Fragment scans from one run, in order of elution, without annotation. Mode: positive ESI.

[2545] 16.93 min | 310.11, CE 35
m/z 117.88 (I=100), 129.88 (I=20), 147.89 (I=63), 163.96 (I=4), 180.24 (I=3), 180.95 (I=6), 187.98 (I=3), 193.08 (I=3), 220.02 (I=3), 248.01 (I=5), 264.00 (I=11), 266.12 (I=3), 291.16 (I=5), 292.12 (I=22).

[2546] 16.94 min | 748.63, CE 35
m/z 489.57 (I=100), 596.99 (I=53), 649.86 (I=44), 730.07 (I=63).

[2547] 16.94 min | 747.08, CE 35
m/z 350.20 (I=30), 405.33 (I=87), 443.19 (I=72), 568.61 (I=100), 581.59 (I=99), 585.09 (I=73), 613.25 (I=87), 649.11 (I=35).

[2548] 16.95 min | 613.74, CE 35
m/z 337.17 (I=4), 355.11 (I=82), 355.97 (I=5), 372.20 (I=5), 395.31 (I=5), 410.05 (I=6), 450.86 (I=6), 465.86 (I=6), 484.27 (I=100), 485.41 (I=5), 486.04 (I=4), 515.05 (I=8), 532.82 (I=6), 595.24 (I=16).

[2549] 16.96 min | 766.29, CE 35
m/z 255.07 (I=49), 275.33 (I=19), 285.16 (I=13), 314.99 (I=15), 325.03 (I=33), 364.81 (I=100), 441.19 (I=20), 457.06 (I=49), 516.79 (I=18), 572.92 (I=21), 589.73 (I=52), 616.04 (I=15), 648.64 (I=13), 747.07 (I=44).

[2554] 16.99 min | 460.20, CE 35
m/z 228.90 (I=11), 280.17 (I=14), 297.81 (I=34), 312.98 (I=8), 323.20 (I=14), 328.43 (I=11), 331.09 (I=10), 345.09 (I=100), 361.12 (I=64), 379.97 (I=30), 400.36 (I=11), 415.12 (I=9), 439.92 (I=8), 442.07 (I=37).

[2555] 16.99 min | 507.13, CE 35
m/z 259.14 (I=31), 270.14 (I=32), 344.81 (I=56), 373.08 (I=62), 387.42 (I=34), 389.30 (I=31), 390.19 (I=41), 408.86 (I=100), 426.61 (I=30), 471.13 (I=54), 487.10 (I=46), 489.42 (I=48), 491.17 (I=52), 498.56 (I=34).

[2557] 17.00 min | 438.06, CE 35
m/z 227.06 (I=2), 342.62 (I=3), 357.85 (I=4), 377.92 (I=2), 392.08 (I=6), 394.01 (I=100), 420.06 (I=16), 429.46 (I=4).

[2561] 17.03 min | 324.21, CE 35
m/z 207.14 (I=2), 211.98 (I=3), 268.12 (I=100).

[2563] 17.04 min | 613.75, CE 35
m/z 175.94 (I=4), 208.56 (I=7), 354.92 (I=100), 410.12 (I=6), 437.81 (I=8), 466.01 (I=5), 484.10 (I=82), 485.00 (I=4), 495.84 (I=10), 532.72 (I=23), 533.77 (I=4), 594.04 (I=9), 595.37 (I=34), 596.42 (I=19).

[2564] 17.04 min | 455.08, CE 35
m/z 160.93 (I=18), 289.01 (I=15), 292.83 (I=32), 326.06 (I=97), 337.05 (I=15), 356.94 (I=15), 362.84 (I=48), 380.36 (I=29), 391.06 (I=12), 394.94 (I=9), 408.86 (I=83), 435.22 (I=11), 437.20 (I=100), 438.15 (I=10).

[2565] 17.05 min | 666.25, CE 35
m/z 306.92 (I=34), 322.37 (I=19), 341.58 (I=24), 364.82 (I=24), 440.03 (I=20), 460.98 (I=19), 474.00 (I=21), 504.06 (I=16), 550.13 (I=31), 563.29 (I=18), 568.16 (I=41), 604.15 (I=15), 612.59 (I=18), 648.74 (I=100).

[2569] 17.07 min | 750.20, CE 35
m/z 253.95 (I=82), 331.99 (I=44), 344.99 (I=49), 415.28 (I=50), 447.19 (I=15), 455.78 (I=24), 506.44 (I=32), 573.97 (I=35), 581.76 (I=100), 604.25 (I=21), 616.14 (I=22), 633.32 (I=25), 729.98 (I=35).

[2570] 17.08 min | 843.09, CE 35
m/z 514.04 (I=39), 601.01 (I=34), 637.89 (I=51), 679.92 (I=56), 756.72 (I=100).

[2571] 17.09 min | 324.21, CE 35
m/z 207.08 (I=2), 212.08 (I=3), 268.13 (I=100).

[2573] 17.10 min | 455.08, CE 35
m/z 228.11 (I=7), 280.11 (I=11), 292.92 (I=8), 321.27 (I=11), 323.17 (I=11), 326.13 (I=100), 337.95 (I=18), 352.07 (I=15), 357.46 (I=7), 380.13 (I=57), 417.76 (I=22), 420.26 (I=17), 437.08 (I=47), 437.73 (I=15).

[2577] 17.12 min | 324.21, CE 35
m/z 212.08 (I=4), 268.09 (I=100).

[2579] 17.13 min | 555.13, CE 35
m/z 195.99 (I=10), 325.02 (I=2), 357.99 (I=100), 363.08 (I=3), 378.76 (I=3), 383.15 (I=3), 392.34 (I=4), 437.41 (I=21), 438.15 (I=3), 464.92 (I=2), 473.41 (I=5), 474.67 (I=40), 537.18 (I=3).

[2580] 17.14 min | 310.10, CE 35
m/z 117.93 (I=69), 129.86 (I=35), 147.85 (I=100), 163.92 (I=5), 179.97 (I=4), 181.00 (I=9), 188.04 (I=3), 193.09 (I=4), 248.10 (I=5), 250.11 (I=3), 264.06 (I=10), 274.22 (I=4), 291.17 (I=4), 292.13 (I=17).

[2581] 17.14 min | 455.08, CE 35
m/z 208.99 (I=20), 248.56 (I=10), 326.13 (I=100), 337.23 (I=11), 342.68 (I=14), 365.05 (I=15), 380.19 (I=25), 388.45 (I=12), 390.96 (I=8), 411.16 (I=8), 420.35 (I=28), 423.27 (I=12), 436.47 (I=8), 437.49 (I=42).

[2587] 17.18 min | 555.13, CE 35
m/z 195.92 (I=14), 339.79 (I=3), 357.94 (I=100), 359.15 (I=2), 379.04 (I=6), 437.63 (I=29), 442.73 (I=4), 456.94 (I=3), 474.61 (I=83), 475.24 (I=7), 537.37 (I=11).

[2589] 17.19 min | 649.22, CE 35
m/z 248.88 (I=16), 284.85 (I=39), 306.37 (I=50), 309.20 (I=100), 313.02 (I=26), 325.26 (I=28), 327.04 (I=71), 364.83 (I=42), 389.09 (I=22), 456.99 (I=19), 506.59 (I=53), 550.72 (I=78), 576.10 (I=65), 585.09 (I=27).

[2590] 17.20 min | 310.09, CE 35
m/z 117.98 (I=60), 129.95 (I=39), 147.84 (I=100), 181.11 (I=12), 188.02 (I=7), 206.00 (I=3), 220.06 (I=6), 235.08 (I=2), 248.09 (I=3), 250.02 (I=2), 264.07 (I=8), 268.78 (I=3), 291.06 (I=4), 292.05 (I=23).

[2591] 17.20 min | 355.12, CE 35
m/z 118.04 (I=12), 173.98 (I=15), 237.91 (I=100), 267.09 (I=6), 313.22 (I=8), 314.28 (I=2), 337.10 (I=3).

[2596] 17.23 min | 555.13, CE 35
m/z 195.97 (I=8), 275.79 (I=5), 312.92 (I=5), 357.90 (I=100), 362.89 (I=5), 381.16 (I=5), 392.87 (I=7), 437.28 (I=8), 437.95 (I=28), 439.70 (I=5), 474.11 (I=17), 474.81 (I=31), 483.31 (I=5), 517.18 (I=5).

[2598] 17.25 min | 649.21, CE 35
m/z 260.20 (I=39), 306.61 (I=29), 368.64 (I=23), 388.76 (I=100), 432.94 (I=26), 440.82 (I=30), 456.88 (I=65), 467.52 (I=39), 517.05 (I=27), 518.93 (I=23), 520.22 (I=17), 558.89 (I=42), 630.55 (I=30), 631.46 (I=46).

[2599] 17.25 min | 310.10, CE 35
m/z 117.91 (I=44), 129.91 (I=31), 143.95 (I=3), 147.92 (I=100), 162.87 (I=3), 180.93 (I=11), 188.01 (I=5), 219.94 (I=4), 248.15 (I=3), 264.07 (I=11), 269.01 (I=3), 291.09 (I=5), 292.08 (I=21), 301.05 (I=4).

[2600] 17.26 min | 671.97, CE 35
m/z 277.08 (I=11), 315.21 (I=11), 380.92 (I=17), 387.12 (I=45), 389.31 (I=18), 468.46 (I=15), 476.30 (I=17), 480.10 (I=39), 481.28 (I=100), 482.39 (I=36), 491.81 (I=53), 626.98 (I=23), 635.18 (I=19), 653.02 (I=20).

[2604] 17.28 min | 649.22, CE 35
m/z 223.91 (I=20), 254.86 (I=19), 314.54 (I=25), 325.01 (I=70), 365.11 (I=89), 450.12 (I=19), 457.31 (I=64), 469.01 (I=48), 472.78 (I=36), 503.25 (I=29), 520.16 (I=38), 551.11 (I=58), 568.61 (I=23), 631.27 (I=100).

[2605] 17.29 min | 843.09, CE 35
m/z 713.45 (I=100).

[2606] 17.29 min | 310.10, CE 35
m/z 117.92 (I=47), 129.90 (I=31), 147.91 (I=100), 164.04 (I=3), 180.99 (I=10), 187.91 (I=4), 206.10 (I=6), 220.11 (I=5), 235.07 (I=2), 248.05 (I=3), 264.04 (I=12), 268.93 (I=2), 274.09 (I=3), 291.99 (I=26).

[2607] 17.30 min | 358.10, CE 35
m/z 128.02 (I=3), 128.81 (I=2), 129.86 (I=4), 145.98 (I=3), 196.02 (I=100), 228.08 (I=3), 229.20 (I=3), 241.14 (I=3), 243.21 (I=2), 296.10 (I=3), 325.05 (I=17), 328.13 (I=3), 330.28 (I=4), 340.09 (I=7).

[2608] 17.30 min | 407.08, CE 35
m/z 130.15 (I=5), 214.91 (I=7), 278.01 (I=6), 292.38 (I=11), 308.05 (I=32), 309.89 (I=36), 360.99 (I=17), 365.07 (I=5), 371.14 (I=25), 373.26 (I=5), 384.89 (I=5), 388.11 (I=12), 389.13 (I=100), 389.91 (I=15).

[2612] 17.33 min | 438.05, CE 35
m/z 196.10 (I=2), 275.90 (I=2), 340.20 (I=4), 347.84 (I=3), 357.92 (I=20), 389.24 (I=4), 391.85 (I=6), 392.48 (I=2), 393.91 (I=100), 420.10 (I=14), 421.19 (I=3), 428.72 (I=3).

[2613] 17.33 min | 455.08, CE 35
m/z 266.99 (I=7), 320.83 (I=28), 325.90 (I=100), 334.55 (I=18), 380.07 (I=17), 382.07 (I=10), 391.07 (I=16), 409.30 (I=7), 425.00 (I=9), 429.15 (I=9), 433.97 (I=7), 436.86 (I=72), 437.80 (I=24), 446.40 (I=25).

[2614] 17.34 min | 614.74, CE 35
m/z 196.08 (I=30), 354.85 (I=34), 355.92 (I=17), 374.90 (I=41), 412.31 (I=16), 422.99 (I=63), 425.96 (I=26), 468.32 (I=20), 485.04 (I=100), 508.53 (I=23), 517.12 (I=17), 533.62 (I=55), 550.01 (I=33), 596.35 (I=45).

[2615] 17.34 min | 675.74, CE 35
m/z 285.31 (I=56), 313.09 (I=51), 346.41 (I=34), 366.83 (I=27), 439.23 (I=100), 500.90 (I=29), 513.05 (I=27), 513.87 (I=36), 567.54 (I=58), 577.90 (I=41), 584.73 (I=38), 594.90 (I=25), 599.56 (I=36), 611.42 (I=81).

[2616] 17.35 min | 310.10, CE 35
m/z 117.97 (I=46), 129.90 (I=41), 147.92 (I=100), 179.92 (I=3), 180.92 (I=10), 187.89 (I=3), 220.08 (I=7), 248.01 (I=3), 250.06 (I=5), 264.00 (I=9), 274.06 (I=3), 291.25 (I=6), 292.08 (I=20), 301.25 (I=5).

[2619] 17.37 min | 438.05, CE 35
m/z 195.98 (I=4), 275.81 (I=4), 357.77 (I=11), 363.44 (I=4), 374.20 (I=2), 378.44 (I=2), 391.99 (I=8), 394.02 (I=100), 419.42 (I=4), 420.05 (I=6).

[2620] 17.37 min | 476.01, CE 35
m/z 244.11 (I=12), 245.11 (I=5), 260.03 (I=6), 313.83 (I=6), 329.38 (I=4), 347.16 (I=4), 359.17 (I=3), 377.90 (I=3), 396.07 (I=100), 399.74 (I=3), 406.20 (I=3), 431.83 (I=5), 444.11 (I=3), 457.30 (I=6).

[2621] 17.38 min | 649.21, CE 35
m/z 314.28 (I=25), 325.33 (I=16), 343.20 (I=37), 363.76 (I=21), 374.00 (I=35), 410.09 (I=20), 422.70 (I=20), 456.88 (I=33), 458.88 (I=61), 516.45 (I=100), 520.11 (I=56), 605.09 (I=22), 612.83 (I=20), 631.13 (I=100).

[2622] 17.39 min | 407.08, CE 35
m/z 189.95 (I=20), 214.88 (I=18), 260.03 (I=18), 278.24 (I=18), 308.15 (I=26), 308.95 (I=25), 309.95 (I=43), 347.11 (I=19), 348.80 (I=16), 360.96 (I=16), 371.16 (I=23), 377.08 (I=14), 388.96 (I=100), 389.91 (I=64).

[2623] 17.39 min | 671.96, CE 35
m/z 221.16 (I=21), 347.94 (I=15), 371.93 (I=11), 480.15 (I=34), 481.12 (I=100), 482.09 (I=18), 491.82 (I=46), 519.04 (I=12), 523.40 (I=19), 573.92 (I=12), 604.58 (I=22), 635.44 (I=13), 653.31 (I=9), 654.26 (I=9).

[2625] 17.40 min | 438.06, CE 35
m/z 196.02 (I=5), 227.04 (I=2), 234.43 (I=3), 303.03 (I=2), 308.22 (I=3), 348.07 (I=3), 357.91 (I=34), 361.73 (I=3), 363.21 (I=6), 374.36 (I=7), 391.92 (I=10), 393.89 (I=100), 402.31 (I=5), 420.12 (I=12).

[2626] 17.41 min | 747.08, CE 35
m/z 357.28 (I=17), 453.72 (I=16), 504.89 (I=12), 552.94 (I=26), 554.76 (I=14), 559.17 (I=29), 615.36 (I=24), 648.52 (I=100), 649.16 (I=92), 665.03 (I=17), 667.18 (I=60), 697.85 (I=57), 729.91 (I=24).

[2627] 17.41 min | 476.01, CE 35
m/z 244.03 (I=4), 245.21 (I=2), 313.81 (I=3), 329.18 (I=5), 396.07 (I=100), 411.94 (I=4), 439.36 (I=2), 457.04 (I=2), 458.19 (I=5).

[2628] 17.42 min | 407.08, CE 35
m/z 260.19 (I=12), 279.16 (I=9), 290.62 (I=10), 292.28 (I=8), 294.48 (I=8), 308.13 (I=19), 310.04 (I=15), 347.02 (I=14), 360.85 (I=19), 385.80 (I=10), 388.06 (I=11), 388.95 (I=100), 390.13 (I=14), 398.38 (I=15).

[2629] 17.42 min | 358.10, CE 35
m/z 127.92 (I=4), 131.73 (I=2), 195.88 (I=100), 229.34 (I=3), 240.90 (I=2), 269.98 (I=4), 296.04 (I=6), 325.14 (I=13), 328.14 (I=4), 340.15 (I=5), 341.01 (I=2).

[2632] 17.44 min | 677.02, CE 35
m/z 230.96 (I=27), 337.24 (I=53), 433.74 (I=44), 485.42 (I=65), 514.47 (I=41), 530.50 (I=20), 542.95 (I=43), 562.41 (I=93), 578.62 (I=49), 587.32 (I=39), 590.07 (I=95), 612.43 (I=100), 659.14 (I=22), 659.91 (I=29).

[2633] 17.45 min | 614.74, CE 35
m/z 177.27 (I=16), 355.05 (I=42), 355.99 (I=62), 356.94 (I=78), 423.02 (I=33), 484.29 (I=45), 485.13 (I=100), 497.03 (I=20), 502.88 (I=18), 512.03 (I=22), 515.38 (I=32), 571.04 (I=28), 594.26 (I=25), 596.67 (I=34).

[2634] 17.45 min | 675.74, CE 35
m/z 286.09 (I=100), 384.88 (I=37), 413.54 (I=27), 427.63 (I=30), 476.13 (I=26), 483.22 (I=83), 512.24 (I=41), 513.13 (I=27), 525.17 (I=50), 542.80 (I=25), 569.97 (I=33), 577.26 (I=73), 596.16 (I=32), 657.33 (I=32).

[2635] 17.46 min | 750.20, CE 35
m/z 254.14 (I=18), 358.26 (I=40), 361.04 (I=33), 526.01 (I=65), 618.07 (I=74), 620.91 (I=100), 664.88 (I=34), 706.09 (I=41), 729.98 (I=37).

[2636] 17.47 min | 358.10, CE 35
m/z 127.85 (I=3), 129.82 (I=3), 195.93 (I=100), 282.03 (I=2), 312.16 (I=2), 324.97 (I=11), 328.00 (I=2), 339.98 (I=9).

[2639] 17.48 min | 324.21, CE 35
m/z 212.00 (I=3), 268.12 (I=100).

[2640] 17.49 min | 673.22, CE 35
m/z 284.11 (I=100), 340.80 (I=29), 347.97 (I=50), 363.07 (I=52), 385.60 (I=68), 395.07 (I=30), 412.71 (I=30), 460.82 (I=25), 481.17 (I=62), 493.19 (I=27), 540.78 (I=76), 544.97 (I=81), 574.76 (I=56), 636.19 (I=57).

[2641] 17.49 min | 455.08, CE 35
m/z 212.98 (I=9), 246.97 (I=9), 305.26 (I=6), 306.34 (I=8), 321.01 (I=15), 326.12 (I=100), 349.31 (I=11), 357.22 (I=6), 380.11 (I=35), 389.44 (I=7), 393.23 (I=6), 417.86 (I=9), 437.03 (I=63), 438.03 (I=29).

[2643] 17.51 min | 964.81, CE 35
m/z 899.91 (I=84), 947.20 (I=100).

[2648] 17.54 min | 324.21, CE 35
m/z 212.08 (I=3), 268.14 (I=100).

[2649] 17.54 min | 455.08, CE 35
m/z 223.10 (I=20), 238.91 (I=10), 276.00 (I=18), 289.13 (I=7), 307.38 (I=13), 326.10 (I=100), 337.98 (I=8), 348.01 (I=10), 357.61 (I=11), 365.06 (I=10), 379.98 (I=12), 383.00 (I=12), 436.97 (I=54), 437.73 (I=38).

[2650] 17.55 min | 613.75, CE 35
m/z 175.01 (I=4), 354.95 (I=33), 356.10 (I=17), 357.87 (I=8), 385.25 (I=5), 437.29 (I=4), 466.09 (I=5), 480.76 (I=5), 482.00 (I=4), 484.17 (I=100), 538.38 (I=5), 549.08 (I=8), 580.22 (I=4), 595.21 (I=24).

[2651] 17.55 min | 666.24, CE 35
m/z 367.14 (I=38), 442.14 (I=41), 456.77 (I=40), 473.40 (I=20), 495.85 (I=21), 531.73 (I=20), 560.34 (I=32), 582.14 (I=23), 586.13 (I=23), 617.24 (I=25), 630.31 (I=20), 645.74 (I=35), 648.51 (I=100), 649.20 (I=62).

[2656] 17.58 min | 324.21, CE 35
m/z 212.03 (I=4), 268.11 (I=100).

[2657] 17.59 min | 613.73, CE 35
m/z 175.10 (I=15), 294.55 (I=7), 337.99 (I=8), 355.02 (I=35), 355.96 (I=7), 375.91 (I=14), 462.20 (I=8), 467.29 (I=7), 484.16 (I=100), 485.15 (I=11), 495.90 (I=8), 519.96 (I=7), 594.85 (I=23), 596.15 (I=7).

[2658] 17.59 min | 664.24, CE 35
m/z 228.78 (I=25), 255.10 (I=13), 307.06 (I=49), 364.73 (I=66), 420.30 (I=11), 436.90 (I=16), 439.04 (I=21), 462.31 (I=15), 469.90 (I=13), 491.91 (I=15), 496.71 (I=14), 618.33 (I=20), 628.57 (I=100), 643.90 (I=23).

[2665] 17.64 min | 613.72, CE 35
m/z 270.09 (I=5), 354.60 (I=16), 355.25 (I=43), 355.93 (I=8), 372.04 (I=6), 440.11 (I=5), 450.64 (I=10), 484.21 (I=100), 485.13 (I=9), 499.30 (I=5), 538.31 (I=7), 593.07 (I=6), 595.08 (I=6), 596.26 (I=12).

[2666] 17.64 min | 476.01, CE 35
m/z 227.95 (I=4), 232.98 (I=5), 244.10 (I=6), 282.88 (I=4), 302.09 (I=4), 313.84 (I=11), 343.22 (I=3), 346.08 (I=5), 346.86 (I=5), 385.76 (I=4), 396.11 (I=100), 413.82 (I=3), 457.34 (I=6), 457.96 (I=26).

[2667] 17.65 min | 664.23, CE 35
m/z 255.17 (I=30), 265.04 (I=26), 306.87 (I=29), 364.82 (I=100), 408.09 (I=19), 461.05 (I=29), 497.39 (I=30), 512.86 (I=31), 523.96 (I=34), 535.11 (I=40), 566.02 (I=30), 627.45 (I=38), 628.74 (I=66), 643.89 (I=59).

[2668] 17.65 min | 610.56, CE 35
m/z 245.22 (I=39), 309.09 (I=24), 310.15 (I=22), 355.09 (I=36), 418.47 (I=27), 448.86 (I=55), 477.54 (I=21), 481.03 (I=100), 496.37 (I=15), 498.59 (I=55), 511.67 (I=21), 565.61 (I=46), 592.17 (I=76), 594.35 (I=82).

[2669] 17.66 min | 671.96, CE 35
m/z 307.13 (I=32), 333.98 (I=81), 381.21 (I=29), 430.18 (I=32), 460.18 (I=30), 463.09 (I=36), 481.24 (I=100), 482.21 (I=60), 492.75 (I=29), 510.01 (I=65), 523.55 (I=49), 524.26 (I=27), 549.18 (I=45), 652.95 (I=35).

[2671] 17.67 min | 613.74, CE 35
m/z 208.02 (I=5), 355.17 (I=45), 356.22 (I=9), 438.03 (I=3), 450.53 (I=5), 452.04 (I=3), 461.89 (I=6), 465.99 (I=6), 484.15 (I=100), 485.01 (I=26), 532.89 (I=4), 576.96 (I=4), 595.22 (I=32), 596.04 (I=10).

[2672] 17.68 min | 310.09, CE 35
m/z 117.97 (I=20), 129.92 (I=38), 147.88 (I=100), 181.05 (I=15), 188.12 (I=7), 220.01 (I=7), 235.08 (I=3), 248.05 (I=3), 263.98 (I=15), 274.18 (I=4), 281.81 (I=3), 291.34 (I=5), 292.12 (I=22), 301.09 (I=5).

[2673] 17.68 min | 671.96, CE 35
m/z 307.13 (I=35), 316.02 (I=20), 345.19 (I=19), 387.04 (I=29), 462.81 (I=47), 481.16 (I=100), 491.93 (I=47), 523.23 (I=62), 541.70 (I=30), 543.31 (I=41), 556.04 (I=19), 573.20 (I=22), 591.23 (I=37), 651.92 (I=22).

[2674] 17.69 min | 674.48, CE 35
m/z 335.04 (I=49), 347.98 (I=23), 360.04 (I=22), 383.00 (I=81), 456.85 (I=73), 477.85 (I=30), 481.95 (I=89), 493.67 (I=26), 511.92 (I=52), 542.90 (I=30), 545.20 (I=100), 554.28 (I=26), 576.32 (I=62), 593.97 (I=21).

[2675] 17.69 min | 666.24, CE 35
m/z 264.99 (I=10), 324.36 (I=10), 364.88 (I=28), 441.09 (I=10), 445.76 (I=18), 455.62 (I=17), 458.88 (I=9), 464.33 (I=10), 473.96 (I=15), 516.69 (I=10), 615.99 (I=19), 645.33 (I=14), 648.52 (I=100), 649.31 (I=12).

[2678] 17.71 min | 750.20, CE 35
m/z 254.15 (I=33), 336.08 (I=31), 432.23 (I=26), 437.15 (I=63), 452.22 (I=43), 505.46 (I=29), 514.04 (I=26), 525.56 (I=40), 559.85 (I=41), 617.91 (I=47), 651.97 (I=100), 708.18 (I=64), 730.22 (I=52).

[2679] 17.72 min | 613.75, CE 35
m/z 175.11 (I=18), 355.05 (I=18), 355.99 (I=35), 357.13 (I=31), 423.15 (I=40), 439.16 (I=13), 480.95 (I=15), 485.17 (I=100), 520.96 (I=18), 534.20 (I=17), 568.89 (I=13), 592.58 (I=29), 595.95 (I=47), 597.41 (I=16).

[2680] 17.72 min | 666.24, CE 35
m/z 277.36 (I=46), 322.97 (I=47), 365.09 (I=87), 437.95 (I=42), 439.08 (I=39), 474.19 (I=44), 490.12 (I=61), 517.01 (I=37), 537.03 (I=73), 549.82 (I=48), 586.32 (I=39), 612.02 (I=32), 648.43 (I=63), 649.20 (I=100).

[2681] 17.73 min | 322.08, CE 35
m/z 129.83 (I=100), 175.91 (I=45), 188.97 (I=3), 192.98 (I=69), 246.90 (I=6), 258.11 (I=16), 277.93 (I=3), 303.23 (I=4), 304.02 (I=16), 305.16 (I=3).

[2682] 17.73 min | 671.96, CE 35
m/z 256.14 (I=6), 278.20 (I=10), 297.47 (I=6), 307.16 (I=18), 308.00 (I=7), 329.33 (I=5), 413.89 (I=6), 463.01 (I=5), 479.92 (I=8), 481.15 (I=100), 481.94 (I=18), 491.85 (I=13), 509.95 (I=20), 653.24 (I=8).

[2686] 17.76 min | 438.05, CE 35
m/z 178.85 (I=4), 196.08 (I=8), 244.13 (I=3), 259.93 (I=2), 273.15 (I=2), 291.15 (I=3), 307.49 (I=2), 308.31 (I=3), 309.04 (I=10), 346.01 (I=4), 357.98 (I=15), 392.11 (I=12), 393.99 (I=100), 419.90 (I=25).

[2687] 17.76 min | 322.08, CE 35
m/z 129.85 (I=100), 175.99 (I=43), 188.94 (I=6), 192.91 (I=73), 247.05 (I=4), 258.12 (I=14), 277.86 (I=3), 303.50 (I=3), 304.15 (I=12), 305.09 (I=3).

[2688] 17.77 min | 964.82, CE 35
m/z 462.40 (I=100), 774.19 (I=27), 817.11 (I=97), 918.05 (I=70).

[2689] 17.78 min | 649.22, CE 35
m/z 213.18 (I=26), 255.39 (I=17), 259.84 (I=41), 306.83 (I=66), 356.38 (I=32), 389.00 (I=16), 406.93 (I=17), 457.08 (I=62), 459.23 (I=25), 476.10 (I=26), 519.88 (I=100), 558.99 (I=17), 560.51 (I=32), 607.64 (I=40).

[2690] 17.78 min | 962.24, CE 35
m/z 466.27 (I=57), 514.10 (I=63), 671.33 (I=100), 917.61 (I=73).

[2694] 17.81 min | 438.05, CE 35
m/z 195.92 (I=4), 275.78 (I=8), 289.00 (I=4), 306.00 (I=6), 307.91 (I=10), 308.96 (I=7), 357.91 (I=17), 363.06 (I=3), 366.10 (I=4), 374.22 (I=4), 375.47 (I=5), 392.07 (I=10), 394.03 (I=100), 419.92 (I=24).

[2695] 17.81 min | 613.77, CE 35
m/z 175.06 (I=7), 355.04 (I=62), 420.81 (I=10), 450.87 (I=7), 466.18 (I=4), 484.18 (I=100), 485.24 (I=15), 515.28 (I=5), 523.30 (I=6), 549.02 (I=8), 552.81 (I=4), 559.90 (I=4), 566.90 (I=4), 595.33 (I=17).

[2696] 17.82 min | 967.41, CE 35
m/z 821.31 (I=82), 868.65 (I=100).

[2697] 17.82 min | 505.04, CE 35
m/z 330.39 (I=2), 358.07 (I=2), 375.95 (I=100), 401.47 (I=2), 411.25 (I=7), 429.17 (I=10), 486.49 (I=3), 487.27 (I=3).

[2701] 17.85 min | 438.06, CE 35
m/z 195.98 (I=7), 233.93 (I=6), 275.84 (I=12), 307.88 (I=4), 308.96 (I=22), 309.78 (I=3), 339.15 (I=4), 346.41 (I=4), 357.91 (I=19), 391.51 (I=6), 392.14 (I=6), 394.05 (I=100), 419.94 (I=18), 421.22 (I=4).

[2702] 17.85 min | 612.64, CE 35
m/z 175.12 (I=56), 355.01 (I=82), 355.64 (I=22), 419.79 (I=17), 420.82 (I=26), 480.09 (I=12), 482.86 (I=11), 484.21 (I=100), 497.60 (I=32), 513.96 (I=16), 531.80 (I=94), 591.89 (I=14), 593.83 (I=34), 595.42 (I=14).

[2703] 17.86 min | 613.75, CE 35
m/z 175.12 (I=17), 355.11 (I=55), 371.01 (I=17), 371.98 (I=16), 451.32 (I=12), 452.15 (I=10), 467.02 (I=7), 484.14 (I=100), 485.07 (I=40), 517.20 (I=11), 532.75 (I=16), 538.79 (I=9), 595.28 (I=24), 596.24 (I=10).

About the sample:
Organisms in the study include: Daucus carota, Capsicum annuum, Malus pumila, Brassica oleracea var. italica
Acquired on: LTQ-FT (Thermo Fisher Scientific)
Sample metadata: isolate: KDRI2022_SE62_KP002; tissue: stalk and floret; organism: Brassica oleracea var. italica
Study: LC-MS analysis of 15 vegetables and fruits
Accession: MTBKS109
